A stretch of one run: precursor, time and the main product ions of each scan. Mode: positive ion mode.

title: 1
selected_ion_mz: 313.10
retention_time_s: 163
mz_array: [295.053, 267.046, 295.985, 253.079, 269.066, 251.084, 277.177, 285.046, 268.078, 252.133, 270.303, 224.131, 294.139, 253.941, 271.110, 207.042, 249.962, 182.933, 283.163, 228.124, 233.052, 215.174]
intensity_array: [999, 140, 135, 106, 103, 75, 67, 67, 54, 39, 37, 32, 26, 25, 23, 19, 18, 18, 18, 18, 17, 17]

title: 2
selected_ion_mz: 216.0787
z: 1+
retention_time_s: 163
mz_array: [198.047, 180.074, 188.049, 199.033, 152.039, 170.098, 156.048, 172.035, 207.100, 184.205, 142.139, 137.889, 133.923, 197.152, 173.056, 174.019, 185.059, 187.050, 155.124, 186.152, 175.009, 158.058]
intensity_array: [999, 197, 197, 183, 183, 158, 150, 132, 112, 111, 108, 105, 103, 95, 91, 89, 63, 63, 58, 49, 46, 45]

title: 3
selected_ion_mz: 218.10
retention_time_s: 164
mz_array: [200.038, 167.918, 186.094, 128.160, 190.039, 176.049, 158.096, 138.052, 172.134, 200.940, 173.094, 174.121, 126.018, 181.946, 159.002, 154.130, 174.957, 209.220, 183.018, 134.106, 155.855, 162.104]
intensity_array: [999, 430, 420, 353, 279, 244, 187, 166, 158, 157, 127, 121, 110, 108, 96, 89, 87, 67, 63, 59, 58, 57]

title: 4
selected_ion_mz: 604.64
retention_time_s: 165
mz_array: [586.121, 587.060, 568.914, 561.103, 560.157, 567.901, 559.005, 533.263, 552.040, 502.317, 573.396, 503.904, 588.282, 524.199, 343.109, 551.144, 510.924, 322.230, 574.061, 466.426, 418.867, 569.474]
intensity_array: [999, 833, 266, 262, 243, 233, 215, 150, 139, 125, 116, 102, 99, 96, 84, 70, 65, 65, 63, 62, 62, 62]

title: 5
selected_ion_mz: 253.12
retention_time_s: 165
mz_array: [235.072, 234.134, 209.070, 208.212, 192.091, 236.142, 207.129, 193.077, 194.202, 166.042, 217.111, 166.956, 181.191, 225.079, 218.120, 164.064, 180.101, 197.121, 190.011, 165.139, 211.023, 113.152]
intensity_array: [999, 333, 235, 231, 210, 189, 158, 154, 139, 130, 103, 72, 66, 62, 58, 58, 56, 52, 48, 46, 45, 44]

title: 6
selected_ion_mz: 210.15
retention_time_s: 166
mz_array: [192.061, 149.913, 163.948, 168.151, 192.981, 182.109, 166.038, 173.917, 200.985, 178.078, 151.920, 151.028, 123.040, 147.106, 195.123, 123.920, 165.016, 96.966, 110.000, 166.964, 175.085, 148.059]
intensity_array: [999, 349, 321, 180, 151, 149, 146, 96, 87, 71, 71, 67, 64, 61, 60, 56, 53, 48, 45, 42, 39, 39]

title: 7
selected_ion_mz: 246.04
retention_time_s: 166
mz_array: [228.011, 200.081, 228.957, 185.951, 226.953, 202.156, 218.161, 210.059, 201.057, 157.952, 214.068, 174.085, 140.115, 183.976, 145.141, 215.127, 202.865, 181.093, 123.949, 237.256, 236.069, 218.774]
intensity_array: [999, 118, 93, 69, 58, 53, 53, 38, 36, 30, 27, 24, 22, 20, 19, 18, 16, 15, 14, 14, 13, 12]

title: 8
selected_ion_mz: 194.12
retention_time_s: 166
mz_array: [175.931, 177.006, 166.120, 135.020, 149.086, 152.011, 148.056, 149.998, 152.816, 124.034, 159.058, 93.890, 136.025, 138.026, 151.106, 165.117, 85.019, 163.179, 172.945, 120.995, 178.089, 119.131]
intensity_array: [999, 504, 313, 274, 240, 235, 202, 190, 189, 140, 133, 86, 81, 81, 78, 77, 72, 52, 46, 41, 34, 34]

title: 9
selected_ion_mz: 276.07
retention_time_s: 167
mz_array: [258.045, 259.027, 229.907, 232.055, 214.236, 266.892, 257.111, 216.110, 248.099, 231.100, 240.089, 244.184, 176.060, 204.086, 184.947, 234.040, 228.923, 214.930, 217.074, 171.982, 233.217, 202.016]
intensity_array: [999, 203, 191, 132, 117, 109, 108, 100, 84, 81, 71, 64, 64, 60, 57, 56, 48, 44, 43, 42, 41, 39]

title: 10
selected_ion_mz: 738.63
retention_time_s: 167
mz_array: [720.087, 694.246, 721.048, 656.401, 695.069, 611.235, 651.374, 675.838, 691.867, 698.891, 676.724, 657.697, 569.298, 497.115, 523.250, 641.301, 286.049, 521.357, 717.928, 665.937, 729.823, 399.293]
intensity_array: [999, 691, 582, 259, 213, 210, 177, 176, 168, 144, 139, 109, 107, 105, 104, 99, 97, 95, 95, 94, 93, 85]

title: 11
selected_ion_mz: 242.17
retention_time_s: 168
mz_array: [224.080, 182.057, 225.059, 196.082, 206.117, 168.111, 197.082, 156.154, 194.174, 198.103, 214.019, 182.975, 125.986, 178.039, 176.853, 234.104, 128.068, 145.067, 200.047, 164.128, 138.005, 84.961]
intensity_array: [999, 769, 183, 179, 137, 116, 92, 57, 54, 54, 54, 53, 51, 51, 51, 46, 36, 36, 35, 33, 31, 30]

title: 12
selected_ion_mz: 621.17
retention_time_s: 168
mz_array: [603.155, 604.151, 612.085, 547.302, 574.961, 585.244, 559.056, 602.328, 561.354, 560.082, 350.066, 585.900, 457.040, 591.319, 489.279, 531.224, 548.353, 495.005, 562.244, 394.224, 370.131, 554.283]
intensity_array: [999, 281, 270, 192, 183, 181, 137, 132, 89, 88, 87, 82, 80, 72, 72, 65, 64, 54, 52, 50, 48, 44]

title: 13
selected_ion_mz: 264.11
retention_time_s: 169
mz_array: [220.072, 246.069, 219.006, 218.031, 216.075, 247.142, 170.979, 228.217, 162.059, 236.268, 134.057, 202.147, 206.122, 188.175, 203.908, 222.046, 172.104, 176.013, 200.187, 156.018, 175.021, 190.101]
intensity_array: [999, 799, 289, 205, 173, 119, 112, 105, 97, 94, 83, 65, 62, 53, 51, 42, 36, 36, 35, 33, 33, 32]

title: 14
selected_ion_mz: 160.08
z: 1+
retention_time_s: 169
mz_array: [113.997, 131.999, 142.118, 142.938, 128.087, 117.983, 118.927, 130.069, 100.133, 97.956, 123.980, 117.040]
intensity_array: [999, 986, 815, 226, 218, 199, 182, 159, 76, 73, 66, 37]

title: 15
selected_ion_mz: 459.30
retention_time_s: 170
mz_array: [441.073, 442.165, 415.165, 412.898, 424.012, 414.048, 415.984, 397.062, 423.034, 398.146, 443.200, 429.012, 394.999, 431.117, 385.098, 379.017, 369.892, 345.190, 406.071, 427.023, 271.072, 381.217]
intensity_array: [999, 825, 276, 143, 139, 128, 91, 87, 84, 72, 69, 64, 47, 46, 44, 44, 44, 36, 36, 35, 34, 31]

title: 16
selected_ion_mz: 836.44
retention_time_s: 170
mz_array: [818.160, 774.230, 819.067, 766.991, 380.163, 793.095, 782.836, 563.641, 524.160, 687.471, 745.961, 566.407, 599.476, 675.951, 740.806, 486.867, 491.451, 366.156, 492.454, 787.701, 775.309, 314.332]
intensity_array: [999, 489, 414, 372, 348, 320, 305, 296, 271, 236, 223, 209, 202, 201, 196, 185, 170, 168, 167, 160, 147, 133]

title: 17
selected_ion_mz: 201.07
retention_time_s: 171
mz_array: [186.008, 183.050, 155.019, 142.044, 128.893, 168.057, 184.063, 180.098, 172.837, 113.965, 160.088, 111.021, 139.966, 154.077, 126.090, 169.125, 141.008, 128.156, 134.034, 182.049, 165.104, 158.072]
intensity_array: [999, 310, 197, 138, 128, 102, 102, 59, 51, 48, 45, 41, 41, 39, 31, 31, 22, 22, 22, 20, 17, 15]

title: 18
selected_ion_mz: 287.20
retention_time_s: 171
mz_array: [269.094, 287.199, 251.243, 126.001, 270.175, 243.098, 240.997, 227.263, 143.148, 244.093, 225.113, 241.977, 226.049, 215.132, 125.095, 213.207, 245.015, 256.161, 200.089, 228.138, 190.086, 198.179]
intensity_array: [999, 331, 163, 163, 139, 98, 82, 65, 63, 58, 57, 56, 53, 51, 49, 48, 44, 43, 41, 38, 31, 31]

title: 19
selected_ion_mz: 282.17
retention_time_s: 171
mz_array: [264.085, 238.008, 265.049, 235.995, 246.149, 220.021, 222.113, 254.163, 237.083, 208.037, 240.153, 223.062, 224.089, 204.026, 209.053, 194.001, 209.976, 218.074, 273.267, 214.079, 207.247, 272.721]
intensity_array: [999, 268, 232, 157, 130, 128, 106, 80, 65, 64, 61, 59, 41, 38, 38, 36, 36, 35, 30, 28, 28, 27]

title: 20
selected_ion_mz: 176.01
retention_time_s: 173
mz_array: [144.055, 157.956, 127.070, 158.927, 147.956, 167.067, 133.096, 133.945, 157.049, 130.900, 155.186, 115.024, 161.168, 146.089, 115.950, 132.028, 111.907, 100.136, 126.032, 174.138, 98.990, 149.146]
intensity_array: [999, 589, 249, 193, 160, 140, 97, 53, 46, 46, 42, 39, 33, 32, 31, 27, 25, 23, 21, 21, 20, 19]

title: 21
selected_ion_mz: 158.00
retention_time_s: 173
mz_array: [106.875, 139.997, 97.968, 101.956, 98.918, 140.954, 112.103, 116.015, 89.998, 100.043, 125.912, 112.951, 60.015, 114.035, 127.030, 130.075, 128.171, 108.936, 80.998, 105.142, 69.975, 88.073]
intensity_array: [999, 945, 302, 231, 218, 179, 156, 153, 108, 97, 81, 70, 68, 67, 60, 45, 33, 26, 25, 24, 20, 18]

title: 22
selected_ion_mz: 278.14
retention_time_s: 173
mz_array: [260.133, 261.074, 234.063, 232.001, 218.057, 242.004, 233.112, 216.072, 250.223, 235.205, 217.130, 263.250, 150.092, 242.974, 236.004, 174.218, 188.135, 179.119, 206.136, 151.055, 214.272, 190.180]
intensity_array: [999, 244, 235, 162, 147, 118, 99, 86, 73, 70, 65, 61, 51, 51, 48, 47, 44, 41, 39, 39, 38, 38]

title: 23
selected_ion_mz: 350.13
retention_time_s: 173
mz_array: [332.116, 333.118, 306.101, 331.117, 314.077, 304.086, 305.146, 290.354, 314.951, 340.956, 289.180, 288.086, 287.102, 292.158, 260.271, 170.090, 262.048, 246.185, 270.300, 307.198, 286.096, 268.062]
intensity_array: [999, 396, 181, 161, 135, 124, 117, 77, 64, 60, 60, 59, 52, 52, 48, 40, 39, 39, 34, 33, 32, 30]

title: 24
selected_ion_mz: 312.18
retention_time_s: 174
mz_array: [294.045, 252.132, 266.059, 295.083, 276.165, 267.968, 277.067, 284.253, 238.068, 250.092, 248.145, 267.011, 280.159, 270.204, 208.063, 195.994, 258.141, 230.105, 214.090, 253.118, 265.194, 241.130]
intensity_array: [999, 291, 184, 181, 156, 90, 88, 72, 67, 59, 40, 40, 32, 32, 27, 24, 23, 22, 22, 22, 20, 20]

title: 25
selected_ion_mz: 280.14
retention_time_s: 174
mz_array: [164.065, 262.061, 263.186, 234.148, 236.092, 218.046, 220.084, 244.050, 252.207, 235.041, 194.098, 205.106, 207.072, 221.065, 216.051, 206.025, 176.152, 261.153, 192.004, 271.160, 219.009, 259.806]
intensity_array: [999, 781, 130, 120, 112, 79, 73, 50, 46, 44, 43, 40, 37, 37, 36, 36, 33, 33, 32, 26, 25, 25]

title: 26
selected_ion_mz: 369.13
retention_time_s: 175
mz_array: [351.087, 350.225, 352.118, 323.207, 325.159, 324.141, 333.193, 307.156, 341.070, 308.055, 305.219, 309.182, 326.119, 334.043, 306.331, 332.165, 310.116, 338.137, 296.244, 289.160, 292.064, 282.055]
intensity_array: [999, 341, 277, 139, 137, 118, 111, 83, 74, 56, 53, 53, 41, 40, 38, 36, 36, 31, 31, 26, 25, 24]

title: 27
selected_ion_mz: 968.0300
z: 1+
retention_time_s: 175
mz_array: [949.299, 896.199, 836.758, 931.732, 733.253, 801.049, 842.258, 604.070, 878.903, 927.117, 821.128, 580.339, 887.358, 894.115, 728.705, 767.116, 825.129, 744.690, 795.620, 865.357, 483.278, 865.861]
intensity_array: [999, 476, 435, 397, 321, 241, 237, 188, 159, 155, 140, 133, 131, 108, 102, 101, 96, 92, 86, 84, 78, 65]

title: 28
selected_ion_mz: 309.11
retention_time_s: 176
mz_array: [291.080, 290.167, 292.043, 263.074, 264.130, 265.087, 273.096, 247.067, 248.043, 272.024, 261.970, 249.083, 281.047, 219.067, 246.049, 274.116, 221.019, 250.031, 235.124, 166.093, 266.035, 178.201]
intensity_array: [999, 360, 173, 121, 120, 95, 92, 88, 62, 55, 52, 50, 38, 35, 33, 32, 32, 27, 23, 23, 22, 21]

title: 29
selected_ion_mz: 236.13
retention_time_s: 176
mz_array: [218.068, 218.961, 192.109, 176.085, 190.023, 208.143, 177.228, 161.942, 190.983, 199.978, 227.174, 150.148, 171.965, 194.078, 174.155, 163.999, 132.172, 178.058, 192.987, 205.005, 161.134, 180.123]
intensity_array: [999, 274, 242, 194, 168, 101, 86, 86, 74, 60, 53, 49, 49, 48, 45, 45, 45, 44, 37, 35, 35, 33]

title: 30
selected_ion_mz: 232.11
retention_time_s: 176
mz_array: [214.059, 196.171, 167.996, 186.052, 222.868, 215.182, 204.103, 199.917, 187.973, 174.191, 172.042, 201.240, 178.066, 175.905, 182.171, 188.934, 172.942, 216.098, 189.793, 110.064, 92.925, 126.093]
intensity_array: [999, 890, 165, 159, 148, 137, 120, 89, 85, 80, 75, 74, 74, 69, 68, 65, 56, 51, 51, 48, 46, 42]

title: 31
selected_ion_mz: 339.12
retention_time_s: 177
mz_array: [321.127, 322.047, 295.161, 303.140, 293.130, 320.172, 277.083, 293.976, 279.129, 280.210, 259.098, 311.096, 275.060, 296.146, 292.183, 304.119, 252.043, 266.115, 278.123, 211.063, 265.118, 216.047]
intensity_array: [999, 238, 143, 130, 117, 79, 68, 61, 50, 42, 42, 35, 32, 27, 24, 23, 22, 22, 22, 21, 21, 19]

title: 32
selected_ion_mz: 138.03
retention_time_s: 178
mz_array: [121.040, 96.039, 119.996, 110.985, 96.997, 128.992, 124.052, 108.894, 82.073, 93.920, 68.983, 71.910, 98.005]
intensity_array: [999, 808, 714, 275, 261, 217, 217, 102, 96, 91, 89, 76, 54]

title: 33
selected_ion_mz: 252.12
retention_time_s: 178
mz_array: [234.129, 206.066, 208.127, 235.107, 233.113, 180.048, 224.117, 223.155, 189.984, 216.019, 192.077, 243.158, 188.205, 220.219, 182.166, 164.041, 210.109, 205.130, 196.134, 138.085, 191.089, 207.198]
intensity_array: [999, 155, 125, 112, 91, 79, 73, 68, 55, 55, 53, 53, 50, 42, 41, 32, 31, 30, 29, 28, 28, 28]

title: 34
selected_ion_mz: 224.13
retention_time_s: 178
mz_array: [206.069, 207.052, 180.082, 179.140, 178.022, 164.997, 182.083, 166.132, 196.134, 163.977, 205.160, 182.915, 133.953, 150.132, 152.019, 180.939, 195.089, 192.102, 188.155, 162.156, 121.026, 138.062]
intensity_array: [999, 132, 122, 104, 99, 97, 79, 77, 75, 65, 62, 49, 45, 43, 41, 41, 39, 39, 38, 32, 27, 26]

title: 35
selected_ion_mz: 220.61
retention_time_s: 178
mz_array: [203.001, 202.051, 176.088, 175.000, 192.051, 174.075, 193.036, 177.024, 211.091, 179.111, 178.091, 204.154, 183.827, 188.166, 162.049, 161.144, 147.173, 190.894, 160.034, 130.039, 212.121, 148.039]
intensity_array: [999, 831, 250, 207, 192, 147, 142, 133, 131, 112, 100, 96, 82, 76, 64, 62, 50, 47, 47, 37, 35, 34]

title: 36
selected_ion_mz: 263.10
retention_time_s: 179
mz_array: [245.083, 246.024, 147.940, 217.969, 217.123, 244.058, 219.046, 176.016, 220.114, 147.035, 189.995, 235.078, 216.046, 199.030, 203.980, 200.972, 201.985, 203.209, 119.969, 199.996, 221.031, 172.079]
intensity_array: [999, 609, 310, 307, 264, 243, 179, 146, 142, 135, 134, 110, 107, 101, 100, 94, 93, 92, 83, 81, 74, 66]

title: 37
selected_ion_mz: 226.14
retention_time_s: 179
mz_array: [208.097, 209.049, 166.084, 180.050, 162.132, 198.150, 184.020, 181.116, 197.001, 190.047, 182.132, 164.120, 167.098, 150.154, 193.953, 138.020, 151.140, 190.900, 204.850, 154.102, 110.057, 124.080]
intensity_array: [999, 155, 150, 136, 90, 72, 51, 49, 42, 42, 41, 37, 31, 29, 28, 26, 23, 22, 21, 20, 20, 19]

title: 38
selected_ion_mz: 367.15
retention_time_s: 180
mz_array: [349.077, 247.064, 350.091, 348.169, 331.114, 229.098, 322.084, 323.213, 305.149, 321.096, 271.218, 332.014, 205.052, 229.958, 320.195, 304.114, 275.952, 324.270, 308.198, 306.240, 296.207, 307.234]
intensity_array: [999, 379, 355, 217, 199, 197, 143, 128, 88, 83, 75, 65, 58, 55, 50, 50, 42, 41, 35, 34, 33, 32]

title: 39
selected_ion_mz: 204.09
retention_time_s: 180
mz_array: [185.987, 157.948, 125.975, 167.913, 162.030, 186.970, 176.076, 138.091, 144.002, 145.050, 159.950, 171.997, 182.872, 159.171, 147.883, 130.104, 139.981, 142.106, 189.100, 161.045, 109.950, 83.919]
intensity_array: [999, 438, 282, 254, 112, 84, 78, 59, 54, 45, 40, 32, 29, 28, 24, 22, 19, 17, 16, 13, 13, 13]

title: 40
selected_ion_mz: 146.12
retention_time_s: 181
mz_array: [127.998, 100.008, 85.980, 118.037, 128.928, 103.943, 84.957, 113.882, 71.969, 88.000]
intensity_array: [999, 680, 279, 103, 99, 41, 20, 17, 13, 11]

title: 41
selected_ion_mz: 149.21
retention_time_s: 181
mz_array: [121.082, 130.993, 132.022, 134.172, 93.009, 107.042, 105.096, 137.126, 116.905, 108.001]
intensity_array: [999, 655, 427, 161, 143, 94, 89, 75, 70, 66]

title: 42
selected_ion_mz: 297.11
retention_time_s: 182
mz_array: [279.092, 278.170, 280.097, 253.164, 251.088, 261.184, 252.024, 237.106, 238.130, 235.138, 269.056, 262.207, 209.143, 260.165, 224.122, 235.984, 191.996, 233.079, 205.967, 234.171, 221.202, 166.069]
intensity_array: [999, 318, 218, 149, 142, 116, 101, 72, 65, 52, 49, 46, 41, 40, 38, 38, 31, 31, 30, 30, 27, 27]

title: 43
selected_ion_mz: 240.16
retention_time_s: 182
mz_array: [222.105, 179.990, 194.047, 222.999, 208.061, 196.052, 182.131, 122.099, 195.007, 198.200, 162.161, 166.030, 100.018, 148.167, 131.049, 114.004, 204.004, 209.183, 172.177, 123.005, 150.024, 204.933]
intensity_array: [999, 211, 200, 181, 168, 110, 102, 102, 87, 69, 68, 68, 66, 66, 64, 61, 55, 51, 47, 47, 41, 40]

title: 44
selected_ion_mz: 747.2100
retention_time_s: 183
mz_array: [728.964, 728.170, 685.182, 703.143, 737.596, 712.027, 711.135, 622.735, 612.999, 705.301, 665.157, 626.787, 623.637, 488.460, 709.005, 611.340, 692.987, 316.254, 706.715, 738.762, 682.082, 730.181]
intensity_array: [999, 225, 219, 215, 183, 155, 146, 146, 146, 135, 128, 122, 120, 120, 107, 105, 99, 97, 91, 88, 87, 85]

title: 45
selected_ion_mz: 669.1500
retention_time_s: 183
mz_array: [651.157, 650.231, 652.253, 625.182, 624.477, 637.222, 382.818, 589.219, 633.168, 634.052, 415.215, 368.316, 420.884, 626.647, 562.248, 632.427, 566.193, 315.944, 503.076, 631.610, 477.898, 481.173]
intensity_array: [999, 604, 287, 253, 122, 82, 79, 76, 73, 63, 62, 61, 57, 56, 56, 55, 54, 52, 51, 51, 50, 49]

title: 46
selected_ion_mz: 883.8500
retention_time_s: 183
mz_array: [865.138, 764.655, 839.297, 556.168, 562.167, 503.293, 664.966, 462.918, 561.254, 435.210, 727.742, 621.070, 841.248, 787.645, 762.432, 792.922, 674.310, 510.115, 587.079, 874.877, 446.266, 652.036]
intensity_array: [999, 231, 220, 213, 189, 187, 147, 146, 134, 132, 131, 128, 120, 116, 103, 103, 102, 97, 94, 94, 94, 91]

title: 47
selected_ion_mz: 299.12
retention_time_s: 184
mz_array: [281.031, 280.126, 253.068, 282.062, 238.063, 262.998, 255.029, 254.038, 237.087, 239.074, 267.040, 268.202, 252.088, 271.092, 256.040, 194.061, 219.993, 224.100, 262.097, 227.151, 220.941, 234.996]
intensity_array: [999, 398, 178, 176, 139, 120, 89, 81, 78, 66, 49, 46, 44, 42, 35, 35, 33, 32, 31, 31, 28, 26]

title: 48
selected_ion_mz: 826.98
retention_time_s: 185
mz_array: [809.210, 808.596, 791.053, 651.430, 619.772, 782.149, 438.397, 753.906, 367.205, 335.231, 530.755, 808.091, 773.413, 642.229, 702.095, 792.298, 440.153, 768.380, 489.491, 443.246, 754.498, 804.716]
intensity_array: [999, 388, 356, 296, 263, 244, 243, 238, 214, 190, 180, 159, 155, 133, 132, 128, 125, 119, 118, 117, 117, 109]

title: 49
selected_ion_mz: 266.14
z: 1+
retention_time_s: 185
mz_array: [248.067, 220.078, 221.972, 194.024, 249.032, 206.099, 204.155, 238.049, 166.108, 230.072, 224.070, 221.077, 208.168, 152.137, 182.028, 180.101, 205.058, 190.206, 192.043, 231.059, 150.062, 168.151]
intensity_array: [999, 203, 175, 171, 127, 104, 93, 92, 88, 69, 58, 50, 45, 44, 38, 37, 31, 29, 26, 24, 23, 22]

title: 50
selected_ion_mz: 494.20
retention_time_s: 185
mz_array: [476.081, 477.006, 450.159, 458.025, 448.115, 432.083, 458.918, 448.965, 430.103, 414.269, 329.068, 471.921, 215.967, 291.216, 419.358, 464.269, 405.349, 267.104, 348.256, 434.174, 384.232, 466.419]
intensity_array: [999, 326, 153, 94, 75, 70, 64, 40, 38, 36, 32, 31, 30, 28, 26, 26, 26, 23, 23, 21, 20, 19]

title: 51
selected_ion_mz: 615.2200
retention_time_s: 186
mz_array: [597.080, 598.003, 553.167, 579.971, 571.308, 570.260, 432.433, 605.996, 507.287, 596.105, 579.201, 560.970, 587.163, 558.884, 502.072, 471.018, 592.854, 569.275, 542.182, 551.247, 556.256, 526.003]
intensity_array: [999, 322, 219, 167, 148, 127, 121, 92, 84, 78, 70, 70, 69, 67, 67, 66, 64, 56, 56, 55, 50, 49]

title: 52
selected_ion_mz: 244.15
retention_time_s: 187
mz_array: [226.076, 208.073, 198.082, 200.001, 227.001, 184.108, 182.218, 216.141, 235.121, 168.160, 197.021, 202.178, 199.055, 180.222, 220.835, 98.119, 166.038, 165.192, 139.159, 164.099, 170.177, 184.978]
intensity_array: [999, 190, 185, 158, 128, 114, 95, 83, 79, 75, 49, 45, 44, 41, 39, 38, 38, 34, 33, 31, 31, 28]

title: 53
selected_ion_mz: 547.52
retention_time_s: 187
mz_array: [529.164, 530.017, 511.087, 503.036, 538.637, 511.885, 537.806, 504.303, 512.598, 502.307, 531.216, 466.342, 528.519, 440.247, 417.991, 463.485, 485.226, 501.194, 486.310, 456.133, 432.051, 473.861]
intensity_array: [999, 594, 304, 217, 183, 158, 128, 106, 88, 84, 78, 74, 66, 61, 61, 60, 56, 54, 51, 48, 45, 40]

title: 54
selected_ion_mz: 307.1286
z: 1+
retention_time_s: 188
mz_array: [289.072, 288.070, 290.043, 263.073, 245.128, 261.050, 262.162, 271.076, 178.089, 246.125, 248.200, 279.190, 264.063, 218.011, 247.252, 244.123, 260.186, 217.169, 276.977, 177.100, 152.076, 233.166]
intensity_array: [999, 274, 268, 190, 146, 140, 120, 112, 86, 86, 83, 60, 58, 57, 53, 50, 49, 48, 45, 41, 39, 37]

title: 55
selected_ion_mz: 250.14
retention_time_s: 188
mz_array: [232.068, 200.998, 169.059, 206.086, 203.970, 233.135, 222.109, 189.969, 230.141, 208.091, 188.034, 164.061, 203.039, 191.125, 213.946, 207.126, 205.050, 175.943, 218.098, 188.943, 178.145, 179.149]
intensity_array: [999, 117, 114, 109, 98, 91, 49, 41, 37, 33, 28, 24, 23, 22, 21, 21, 19, 17, 16, 15, 15, 15]

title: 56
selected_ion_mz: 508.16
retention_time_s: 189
mz_array: [490.014, 491.101, 472.062, 473.039, 489.113, 464.045, 447.154, 446.168, 463.085, 434.043, 462.131, 471.370, 476.005, 402.317, 409.993, 420.178, 365.956, 329.039, 403.089, 280.177, 478.118, 361.266]
intensity_array: [999, 250, 202, 156, 131, 100, 83, 65, 63, 60, 55, 50, 44, 39, 34, 34, 32, 29, 29, 28, 27, 26]

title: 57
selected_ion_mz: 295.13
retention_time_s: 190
mz_array: [277.097, 251.130, 278.057, 249.086, 276.119, 121.977, 233.091, 250.090, 259.097, 234.101, 122.934, 248.312, 260.113, 232.092, 236.027, 266.972, 235.125, 231.066, 137.072, 265.055, 220.228, 191.027]
intensity_array: [999, 211, 176, 133, 104, 98, 86, 85, 80, 70, 70, 49, 47, 44, 44, 40, 39, 34, 34, 32, 28, 26]

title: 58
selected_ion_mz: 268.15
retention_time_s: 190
mz_array: [250.103, 222.102, 251.018, 208.113, 224.076, 194.087, 232.073, 206.025, 223.026, 240.133, 204.171, 259.312, 209.172, 182.055, 210.152, 253.175, 207.023, 169.159, 180.127, 189.987, 149.867, 121.004]
intensity_array: [999, 201, 130, 127, 115, 99, 85, 80, 57, 52, 49, 48, 30, 30, 29, 27, 24, 22, 22, 22, 20, 20]

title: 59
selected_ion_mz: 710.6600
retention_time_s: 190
mz_array: [693.078, 692.026, 666.105, 674.070, 680.034, 669.919, 635.253, 667.198, 497.892, 646.080, 675.167, 663.963, 397.059, 465.066, 494.545, 292.179, 508.325, 305.954, 414.980, 622.823, 283.157, 637.385]
intensity_array: [999, 877, 364, 236, 216, 125, 116, 108, 107, 105, 100, 90, 88, 88, 88, 80, 78, 76, 75, 69, 68, 66]

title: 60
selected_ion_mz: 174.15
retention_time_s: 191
mz_array: [155.990, 59.892, 157.049, 114.970, 131.996, 142.056, 127.940, 165.111, 69.060, 146.047, 132.896, 114.036, 129.144, 137.830, 74.067, 130.108, 153.167, 96.922]
intensity_array: [999, 555, 351, 288, 182, 120, 113, 108, 75, 69, 68, 63, 62, 60, 53, 50, 50, 49]

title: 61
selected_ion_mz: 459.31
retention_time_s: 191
mz_array: [441.029, 442.044, 422.977, 415.243, 413.142, 443.155, 424.139, 414.071, 416.226, 450.481, 344.200, 382.150, 362.425, 299.126, 405.081, 372.303, 399.140, 431.178, 335.234, 428.171, 396.265, 449.814]
intensity_array: [999, 496, 213, 140, 87, 69, 67, 65, 60, 38, 38, 30, 29, 28, 27, 26, 24, 24, 22, 22, 22, 21]

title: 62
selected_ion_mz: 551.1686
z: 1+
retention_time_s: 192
mz_array: [533.125, 534.072, 507.137, 532.105, 515.011, 516.242, 505.070, 490.228, 542.661, 489.078, 353.144, 520.033, 509.755, 413.174, 478.832, 506.327, 387.023, 473.206, 467.967, 542.013, 327.044, 488.097]
intensity_array: [999, 202, 126, 119, 119, 45, 45, 44, 38, 37, 31, 28, 28, 27, 26, 24, 24, 22, 21, 20, 20, 19]

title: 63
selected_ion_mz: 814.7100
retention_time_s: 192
mz_array: [796.338, 770.223, 797.211, 784.805, 767.931, 474.227, 795.581, 778.783, 668.287, 398.909, 464.480, 603.831, 742.621, 706.957, 778.076, 734.167, 289.129, 447.309, 752.719, 667.087, 581.315, 698.367]
intensity_array: [999, 317, 314, 261, 170, 155, 150, 147, 142, 134, 128, 127, 126, 116, 116, 115, 114, 104, 100, 98, 98, 94]

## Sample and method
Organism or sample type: Spheciospongia vesparium
MS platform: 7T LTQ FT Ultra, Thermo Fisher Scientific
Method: reverse phase LC, positive ESI, FT-ICR
Treatment: exhalent seawater
Material: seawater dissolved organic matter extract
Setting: near-shore hard bottom reef
Dataset: MetaboLights MTBLS281 - GNPS Sponge exhalent seawater contains a unique chemical profile of dissolved organic matter
